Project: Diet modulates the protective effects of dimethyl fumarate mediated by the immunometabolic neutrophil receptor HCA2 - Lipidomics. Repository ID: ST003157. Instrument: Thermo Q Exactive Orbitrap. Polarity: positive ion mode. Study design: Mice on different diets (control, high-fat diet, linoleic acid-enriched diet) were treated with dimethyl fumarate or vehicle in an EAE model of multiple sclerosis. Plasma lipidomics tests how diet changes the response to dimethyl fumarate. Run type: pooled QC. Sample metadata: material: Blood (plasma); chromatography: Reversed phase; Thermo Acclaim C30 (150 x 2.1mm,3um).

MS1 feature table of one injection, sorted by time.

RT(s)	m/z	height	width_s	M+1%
804	821.622	8.1e5	21	-
804	837.684	7.7e5	15	-
804	912.647	3.8e5	15	-
804	1534.182	3.6e5	12	-
804	919.624	2.4e5	15	-
807	667.528	1.7e6	25	50
807	890.665	1.2e6	23	60
807	930.617	4.2e5	29	-
807	662.573	4.1e5	32	-
807	1487.934	3.7e5	23	-
807	603.497	3.6e5	10	-
807	791.541	2.7e5	11	-
807	926.511	2.5e5	14	-
810	824.652	6.9e6	22	50
810	942.696	1.7e6	13	59
810	1470.907	1.0e6	14	79
810	641.588	8.3e5	13	40
810	1492.889	5.8e5	13	80
810	1359.853	4.5e5	13	76
810	1458.907	3.8e5	13	86
810	792.591	3.7e5	13	59
810	964.678	3.1e5	11	58
810	1480.889	2.7e5	8	77
810	1475.932	2.4e5	11	-
812	830.649	7.1e6	13	52
812	790.657	1.7e6	13	53
812	808.669	1.5e6	13	51
812	628.604	1.1e6	16	45
812	1496.923	4.3e5	16	96
812	1337.868	4.1e5	13	80
812	1644.275	2.9e5	16	107
812	852.679	2.4e5	11	-
814	850.669	2.0e6	23	-
814	629.513	5.0e5	16	41
814	548.505	4.5e5	13	-
814	553.460	4.0e5	8	-
814	894.639	4.0e5	17	45
814	1518.907	2.5e5	13	93
817	872.654	2.1e6	20	54
817	765.562	6.7e5	12	-
817	619.492	3.7e5	12	33
817	876.571	2.8e5	80	52
817	806.608	2.8e5	15	-
820	972.591	1.0e6	41	60
820	1040.580	6.8e5	22	54
820	814.714	6.3e5	28	-
820	766.574	5.4e5	15	47
820	990.747	4.3e5	12	56
820	1108.567	4.1e5	35	73
820	1012.729	3.0e5	12	-
820	962.563	2.3e5	26	-
822	565.568	2.6e6	15	38
822	587.550	1.3e6	15	45
822	852.648	8.1e5	17	53
822	810.638	7.7e5	23	-
822	761.655	5.5e5	21	54
822	881.640	3.4e5	17	64
822	864.611	2.8e5	12	57
822	1176.554	2.6e5	35	55
822	908.576	2.5e5	17	59
824	665.588	9.7e5	17	49
824	886.594	4.1e5	17	49
824	796.587	3.5e5	15	54
827	831.695	3.5e6	15	52
827	826.631	2.7e6	20	54
827	853.682	8.8e5	18	60
827	639.572	8.6e5	15	52
827	718.576	3.6e5	25	34
827	848.613	3.3e5	18	83
827	730.612	2.9e5	45	54
827	921.665	2.3e5	15	-
827	1311.854	2.2e5	9	-
829	846.638	7.8e6	20	56
829	868.620	1.7e6	18	51
829	889.640	1.5e6	17	46
829	756.592	6.3e5	16	52
829	764.641	5.9e5	11	44
829	855.623	5.3e5	15	59
829	860.578	4.9e5	15	50
829	957.628	4.7e5	20	55
829	782.654	4.4e5	11	-
829	1635.276	3.0e5	11	53
829	1025.616	2.9e5	20	67
829	882.562	2.8e5	17	70
829	806.644	2.3e5	45	-
832	821.651	1.1e7	16	49
832	1492.889	8.5e6	15	82
832	1487.934	6.7e6	15	84
832	1452.895	5.3e5	13	74
832	1504.882	3.7e5	13	-
835	1514.869	1.5e6	15	96
835	682.636	1.4e6	13	52
835	768.931	1.3e6	15	77
835	844.688	1.3e6	13	61
835	835.667	8.6e5	28	-
835	641.513	8.4e5	16	42
835	1582.859	7.3e5	15	77
835	964.731	5.2e5	13	60
835	1515.373	4.9e5	11	42
835	1504.382	4.5e5	11	58
